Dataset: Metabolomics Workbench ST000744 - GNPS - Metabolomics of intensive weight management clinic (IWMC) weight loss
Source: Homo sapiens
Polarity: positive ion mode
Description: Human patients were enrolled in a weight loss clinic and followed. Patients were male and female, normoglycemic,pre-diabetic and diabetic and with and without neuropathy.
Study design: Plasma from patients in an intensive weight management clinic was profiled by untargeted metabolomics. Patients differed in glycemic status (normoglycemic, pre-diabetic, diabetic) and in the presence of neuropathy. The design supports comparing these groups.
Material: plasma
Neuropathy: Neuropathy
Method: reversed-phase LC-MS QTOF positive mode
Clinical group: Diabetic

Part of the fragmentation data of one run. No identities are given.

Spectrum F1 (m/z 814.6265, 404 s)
peaks = [(184.0731, 13), (185.0754, 2), (186.0781, 1), (755.5007, 2), (756.5852, 1), (758.5695, 32), (814.6235, 100)]

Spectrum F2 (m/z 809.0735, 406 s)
peaks = [(184.0734, 100), (625.5167, 8), (626.5210, 6), (749.5096, 9), (750.5131, 7), (786.6033, 8), (787.6085, 2), (788.5980, 2), (791.6407, 5)]

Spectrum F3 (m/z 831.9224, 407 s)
peaks = [(146.9802, 3), (184.0734, 18), (185.0727, 2), (341.3029, 3), (489.2418, 3), (627.5393, 10), (648.5503, 3), (648.5802, 5), (649.5170, 82), (772.5408, 4), (772.5735, 6), (773.5080, 100), (773.5906, 2), (786.6002, 10), (810.5992, 28), (811.5952, 24), (812.5927, 3), (812.6170, 2)]

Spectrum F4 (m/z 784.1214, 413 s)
peaks = [(184.0730, 100), (185.0756, 7)]

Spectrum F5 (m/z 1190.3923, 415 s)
peaks = [(184.0729, 7), (625.5120, 2), (625.5229, 2), (749.4899, 2), (749.5111, 4), (774.5936, 4), (775.6203, 3), (786.5989, 83), (787.5792, 4), (787.6156, 11), (788.5939, 2), (788.6219, 3), (808.5799, 100), (809.5632, 3), (809.5952, 9), (1190.3771, 80)]

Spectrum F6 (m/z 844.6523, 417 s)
peaks = [(184.0733, 11), (786.6010, 100), (844.6482, 28)]

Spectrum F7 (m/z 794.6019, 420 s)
peaks = [(184.0733, 14), (653.5497, 56), (794.5948, 100)]

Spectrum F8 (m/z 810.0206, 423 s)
peaks = [(124.9997, 2), (184.0735, 100)]

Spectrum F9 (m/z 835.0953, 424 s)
peaks = [(146.9816, 8), (184.0732, 29), (185.0761, 3), (491.2489, 3), (629.5497, 10), (630.5517, 12), (651.5261, 63), (652.5310, 78), (775.5197, 63), (776.5261, 100), (812.6118, 6), (832.9376, 2), (835.1005, 8)]

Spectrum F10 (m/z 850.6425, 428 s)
peaks = [(184.0732, 70), (185.0786, 4), (762.6014, 17), (763.6033, 100), (790.4968, 5), (791.5026, 23), (792.5959, 5), (794.6127, 6)]

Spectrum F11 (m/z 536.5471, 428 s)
peaks = [(252.2679, 7), (253.2735, 11), (254.2736, 7), (264.2680, 55), (265.2721, 100), (266.2755, 51), (282.2810, 6), (283.2819, 13), (284.2877, 9), (506.5252, 5), (518.5172, 30), (519.1295, 2)]

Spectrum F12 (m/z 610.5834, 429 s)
peaks = [(59.0626, 10), (264.2639, 2), (282.2811, 1), (309.2357, 1), (311.2548, 3), (311.2806, 1), (312.2618, 3), (313.2611, 2), (313.2720, 2), (337.2721, 3), (338.2774, 5), (339.2811, 2), (340.2886, 2), (534.5035, 1), (534.5325, 3), (573.4916, 3), (575.4980, 15), (575.5310, 1), (592.5771, 2), (593.4805, 2), (593.5099, 3), (610.5859, 100)]

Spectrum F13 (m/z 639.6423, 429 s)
peaks = [(88.1117, 59), (264.2690, 30), (279.1222, 7), (283.2666, 37), (284.2554, 14), (284.2725, 8), (311.2978, 27), (312.2954, 42), (335.1956, 21), (454.1180, 12), (509.1685, 3), (510.1961, 16), (534.4975, 10), (534.5171, 35), (534.5644, 10), (552.5869, 10), (566.2452, 14), (622.3103, 100), (622.3407, 25)]

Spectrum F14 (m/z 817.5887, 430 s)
peaks = [(184.0732, 56), (465.3464, 6), (758.5182, 9), (759.6346, 100), (761.5886, 20), (799.6682, 6), (817.5771, 33)]

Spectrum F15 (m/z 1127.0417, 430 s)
peaks = [(574.5093, 60), (574.5478, 15), (575.5223, 89), (1127.0474, 100)]

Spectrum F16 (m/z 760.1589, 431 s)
peaks = [(124.9995, 3), (184.0730, 100), (185.0762, 15), (742.6270, 5), (758.2130, 2)]

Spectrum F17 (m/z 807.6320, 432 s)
peaks = [(184.0732, 4), (579.5344, 2), (624.5666, 12), (720.5576, 1), (748.5580, 20), (807.6303, 100)]

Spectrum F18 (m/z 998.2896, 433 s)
peaks = [(221.0847, 1), (267.0069, 2), (281.0471, 4), (341.0148, 3), (355.0695, 16), (371.1024, 19), (415.0353, 1), (429.0894, 12), (445.1233, 13), (503.1047, 6), (519.1412, 2), (577.1212, 1), (579.5353, 5), (720.5482, 2), (720.5736, 3), (789.5903, 1), (810.5643, 1), (921.6129, 1), (963.2225, 1), (963.2569, 4), (980.7618, 2), (998.2913, 100)]

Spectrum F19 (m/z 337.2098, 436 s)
peaks = [(59.0636, 100), (67.0549, 5), (81.0725, 3)]

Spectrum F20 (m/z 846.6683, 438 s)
peaks = [(184.0733, 13), (788.6147, 100)]

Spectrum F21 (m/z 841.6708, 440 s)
peaks = [(184.0732, 87), (185.0749, 15), (186.0762, 9), (613.5450, 5), (781.4749, 6), (781.6478, 5), (782.6112, 4), (783.5746, 100), (784.5871, 5), (785.5926, 4), (785.6535, 9), (806.6484, 14), (823.6745, 6), (824.6674, 8), (833.6608, 10)]

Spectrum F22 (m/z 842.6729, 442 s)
peaks = [(184.0740, 49), (185.0745, 4), (783.4960, 4), (783.5319, 5), (783.5566, 5), (784.5337, 2), (784.5836, 54), (786.5989, 100), (825.6430, 3), (836.6313, 3)]

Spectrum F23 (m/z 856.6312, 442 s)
peaks = [(184.0734, 10), (673.5258, 1), (796.6376, 1), (797.5103, 1), (797.5362, 1), (798.6340, 31), (856.6406, 100)]

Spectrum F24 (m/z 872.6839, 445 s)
peaks = [(184.0732, 12), (814.6310, 100)]

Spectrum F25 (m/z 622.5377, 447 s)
peaks = [(149.1390, 2), (233.2229, 2), (263.2343, 3), (264.2682, 12), (311.2640, 4), (323.2738, 12), (324.3219, 3), (325.2697, 18), (325.2848, 10), (327.2897, 13), (335.2577, 17), (337.2702, 27), (337.2871, 12), (339.2888, 13), (587.5026, 100), (604.5563, 2), (604.5914, 35), (605.3672, 2), (605.5222, 18), (622.5381, 65)]

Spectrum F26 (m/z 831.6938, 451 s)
peaks = [(184.0730, 17), (185.0762, 1), (465.3459, 1), (771.6039, 1), (772.6192, 1), (773.6415, 21), (813.6790, 1), (831.6835, 100)]

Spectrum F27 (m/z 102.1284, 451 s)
peaks = [(58.0687, 2), (60.0464, 100), (60.0829, 22), (61.0688, 2), (102.1275, 75)]

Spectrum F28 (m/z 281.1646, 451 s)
peaks = [(94.0394, 2), (121.0273, 4), (122.0317, 3), (123.0342, 5), (149.0237, 54), (150.0258, 81), (151.0282, 100), (206.0878, 5), (207.0893, 16), (281.1647, 19)]

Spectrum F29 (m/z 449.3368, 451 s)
peaks = [(59.0634, 41), (162.9492, 4), (222.0197, 2), (410.2983, 6), (419.2852, 2), (419.3118, 32), (419.8087, 13), (449.3383, 100)]

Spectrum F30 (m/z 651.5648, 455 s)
peaks = [(59.0626, 16), (262.2526, 1), (615.5999, 6), (633.5785, 4), (633.6168, 7), (651.5605, 100)]

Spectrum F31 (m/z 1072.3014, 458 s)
peaks = [(223.0632, 1), (266.9990, 1), (281.0500, 5), (281.0781, 1), (295.0999, 1), (341.0124, 5), (355.0661, 10), (371.1020, 13), (415.0565, 1), (429.0926, 13), (445.1125, 4), (445.1343, 7), (503.0815, 1), (503.1211, 3), (577.1251, 2), (664.4525, 1), (1037.2552, 6), (1037.2905, 6), (1037.3530, 1), (1072.3113, 100)]

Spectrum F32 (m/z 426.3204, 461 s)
peaks = [(86.1007, 2), (118.9203, 2), (162.9474, 18), (184.0713, 3), (222.0215, 4), (264.2664, 12), (265.2809, 2), (396.7846, 8), (404.3125, 2), (417.3041, 7), (417.3174, 10), (426.3200, 100)]

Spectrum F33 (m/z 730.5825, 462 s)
peaks = [(294.3188, 3), (307.3013, 6), (339.2887, 100), (367.3306, 2), (392.2911, 47), (462.2994, 5), (589.5536, 31), (712.5515, 4), (712.5808, 2)]

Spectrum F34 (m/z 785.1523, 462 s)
peaks = [(184.0722, 100), (185.0811, 6), (767.6619, 4)]

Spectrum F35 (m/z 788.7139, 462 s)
peaks = [(124.9998, 4), (184.0732, 100), (185.0762, 27), (770.6598, 11), (786.1461, 6)]

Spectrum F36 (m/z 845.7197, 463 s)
peaks = [(184.0736, 15), (787.6685, 100), (845.7178, 22)]

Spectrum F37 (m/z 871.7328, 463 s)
peaks = [(184.0731, 15), (813.6847, 100), (871.7366, 23)]

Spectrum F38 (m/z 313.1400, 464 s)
peaks = [(65.0418, 4), (91.0553, 93), (149.0227, 100), (205.0849, 25), (239.0741, 7), (245.2235, 3), (278.1103, 5), (281.2449, 3), (295.2477, 2), (296.1955, 3), (313.1419, 49)]

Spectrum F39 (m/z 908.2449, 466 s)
peaks = [(184.0732, 7), (355.0709, 2), (371.1007, 3), (850.6649, 100), (908.2337, 12)]

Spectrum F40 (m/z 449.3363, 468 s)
peaks = [(59.0626, 61), (418.8395, 13), (419.3298, 12), (419.8292, 2), (420.3080, 3), (449.3393, 100)]

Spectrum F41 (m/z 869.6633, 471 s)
peaks = [(184.0733, 25), (240.1328, 2), (301.1414, 22), (591.4949, 39), (793.6638, 3), (793.6902, 3), (809.6456, 13), (810.5878, 5), (810.6141, 3), (811.6036, 100), (811.6982, 3), (813.6761, 25), (836.6450, 2), (839.6393, 4)]

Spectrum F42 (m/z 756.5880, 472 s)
peaks = [(184.0731, 3), (322.3504, 1), (335.3286, 1), (337.2726, 23), (392.2900, 1), (420.3210, 12), (460.2935, 2), (483.3532, 1), (615.5356, 1), (615.5717, 8), (738.5831, 2), (754.1765, 2), (756.5800, 100)]

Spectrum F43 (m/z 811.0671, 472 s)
peaks = [(184.0727, 9), (264.2682, 33), (265.2720, 3), (282.2771, 3), (600.6111, 3), (612.6036, 16), (613.6097, 3), (614.6187, 3), (627.5930, 3), (628.6000, 9), (630.6157, 49), (631.6185, 10), (648.6241, 5), (751.5770, 5), (752.5900, 22), (792.6694, 100), (793.6704, 33)]

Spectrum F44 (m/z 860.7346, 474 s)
peaks = [(184.0722, 14), (185.0777, 2), (801.6785, 7), (802.6840, 100), (860.7386, 24)]

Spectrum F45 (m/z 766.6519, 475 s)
peaks = [(102.1311, 1), (184.0743, 8), (236.2376, 3), (252.2739, 1), (264.2672, 13), (282.2828, 4), (291.2274, 1), (581.5385, 5), (586.5840, 6), (586.6079, 7), (588.6012, 3), (604.6131, 3), (617.5295, 1), (625.5071, 2), (642.6419, 1), (665.4520, 2), (749.4935, 2), (764.2147, 1), (766.6519, 100)]

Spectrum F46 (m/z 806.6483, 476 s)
peaks = [(143.1567, 1), (184.0736, 17), (185.0774, 1), (186.0815, 2), (361.2805, 1), (387.2855, 2), (420.3309, 1), (446.3327, 1), (446.3458, 2), (601.5026, 1), (623.4831, 1), (623.5120, 1), (623.6053, 1), (665.5823, 1), (747.4783, 2), (747.5168, 3), (747.6255, 2), (748.6003, 1), (789.6823, 1), (801.6683, 1), (803.9827, 1), (806.6533, 100)]

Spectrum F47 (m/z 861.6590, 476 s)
peaks = [(184.0735, 11), (185.0760, 4), (802.6885, 10), (802.7245, 3), (803.6874, 100), (823.6671, 4), (831.6484, 3)]

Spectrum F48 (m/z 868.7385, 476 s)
peaks = [(184.0731, 68), (185.0765, 7), (808.6645, 7), (808.6915, 13), (810.5992, 100), (810.6426, 13), (839.1514, 4), (865.9368, 4)]

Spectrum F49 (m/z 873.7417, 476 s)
peaks = [(184.0707, 13), (690.5762, 6), (690.5989, 7), (801.6826, 3), (814.5701, 35), (814.6656, 3), (814.6996, 3), (815.6121, 8), (815.6921, 100), (873.7480, 22)]

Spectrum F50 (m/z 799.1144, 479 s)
peaks = [(149.0231, 7), (184.0741, 100), (278.2888, 4), (391.2737, 14), (391.2919, 32), (392.2842, 10), (392.3052, 2), (617.5161, 6), (618.6271, 19), (619.5977, 6), (636.6011, 13), (780.6434, 4), (781.6664, 21), (781.6868, 18), (799.1041, 25)]

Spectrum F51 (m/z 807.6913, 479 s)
peaks = [(184.0713, 4), (388.3015, 1), (624.4941, 2), (624.5511, 1), (624.6246, 8), (643.5231, 1), (666.5764, 1), (666.6019, 1), (747.4728, 1), (748.4963, 1), (748.6155, 19), (805.1238, 2), (807.6827, 100)]

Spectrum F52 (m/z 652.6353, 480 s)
peaks = [(59.0629, 6), (250.2572, 1), (252.2741, 2), (263.2327, 2), (264.2777, 2), (337.2733, 4), (355.2835, 10), (355.3297, 3), (379.2845, 9), (379.3059, 2), (381.2968, 6), (407.3155, 7), (407.3517, 2), (547.4730, 11), (575.4765, 3), (575.5189, 6), (576.5641, 2), (616.5834, 2), (617.5531, 5), (634.6180, 20), (643.5267, 6), (652.6348, 100)]

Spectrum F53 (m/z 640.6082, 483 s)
peaks = [(339.2888, 26), (340.2927, 52), (341.2957, 35), (603.5341, 2), (604.5386, 3), (605.5397, 100), (623.5475, 12)]

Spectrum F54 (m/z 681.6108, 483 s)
peaks = [(439.2016, 2), (440.2037, 3), (495.2657, 6), (496.2683, 15), (551.3269, 5), (552.3297, 18), (607.3868, 3), (608.3884, 31), (664.4534, 100), (681.6075, 16)]

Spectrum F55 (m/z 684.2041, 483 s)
peaks = [(73.0477, 1), (147.0670, 1), (207.0343, 2), (221.0869, 3), (266.9933, 2), (281.0496, 3), (295.0987, 1), (324.9854, 1), (341.0190, 13), (355.0701, 8), (369.3449, 1), (400.9862, 1), (429.0870, 22), (445.1155, 1), (489.0517, 1), (643.2645, 1), (651.1359, 1), (666.4609, 1), (666.6525, 1), (667.4553, 1), (681.9997, 1), (684.2003, 100)]

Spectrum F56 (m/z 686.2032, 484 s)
peaks = [(149.0232, 18), (167.0332, 5), (205.0845, 7), (207.0343, 2), (221.0871, 3), (261.1439, 3), (279.1579, 27), (297.1151, 2), (341.0208, 5), (343.0170, 6), (355.0629, 3), (355.0783, 2), (356.0729, 2), (357.0695, 4), (391.2859, 72), (408.3159, 3), (429.0831, 7), (430.0865, 5), (431.0861, 14), (669.5494, 2), (669.6018, 2), (686.1979, 100)]

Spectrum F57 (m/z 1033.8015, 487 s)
peaks = [(413.2684, 25), (642.5826, 5), (643.5239, 100), (1033.8036, 63)]

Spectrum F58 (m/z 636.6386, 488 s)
peaks = [(59.0618, 10), (250.2495, 9), (252.2697, 9), (264.2693, 33), (264.2909, 3), (282.2774, 11), (337.2680, 15), (337.2847, 13), (339.2916, 33), (354.3739, 14), (378.3715, 6), (600.6030, 15), (601.5092, 5), (601.5300, 24), (601.5853, 4), (618.5789, 4), (618.6130, 100), (618.6547, 11), (619.5287, 13)]

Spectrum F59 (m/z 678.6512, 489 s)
peaks = [(59.0637, 7), (89.0606, 4), (133.0888, 2), (177.1106, 4), (184.0770, 4), (291.2369, 1), (339.2800, 2), (379.2761, 4), (379.2932, 6), (381.2860, 3), (381.3145, 7), (405.3133, 1), (580.5418, 15), (580.5600, 4), (601.4901, 1), (601.5438, 5), (643.5486, 15), (660.6147, 17), (661.4520, 26), (661.5519, 7), (661.5887, 3), (678.6514, 100)]

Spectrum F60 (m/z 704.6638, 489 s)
peaks = [(59.0629, 6), (184.0731, 14), (585.3053, 1), (628.6180, 1), (704.6666, 100)]

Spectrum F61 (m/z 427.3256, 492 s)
peaks = [(118.9196, 1), (136.9315, 3), (149.0184, 2), (162.9494, 18), (184.0739, 3), (185.1094, 3), (185.1287, 1), (222.0139, 3), (222.0282, 3), (264.2628, 10), (315.2422, 1), (418.3073, 3), (418.3302, 17), (418.8198, 3), (427.3278, 100)]

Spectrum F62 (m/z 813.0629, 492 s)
peaks = [(184.0724, 100), (185.0770, 6), (264.2675, 4), (265.2715, 6), (614.6293, 4), (620.6168, 2), (631.6108, 2), (632.6069, 11), (632.6282, 7), (634.6396, 7), (650.6431, 5), (787.6981, 4), (794.6555, 7), (794.6926, 7), (795.6631, 7), (809.5735, 3), (811.1485, 5)]

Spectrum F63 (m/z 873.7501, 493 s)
peaks = [(184.0731, 14), (815.6983, 100), (873.7465, 17)]
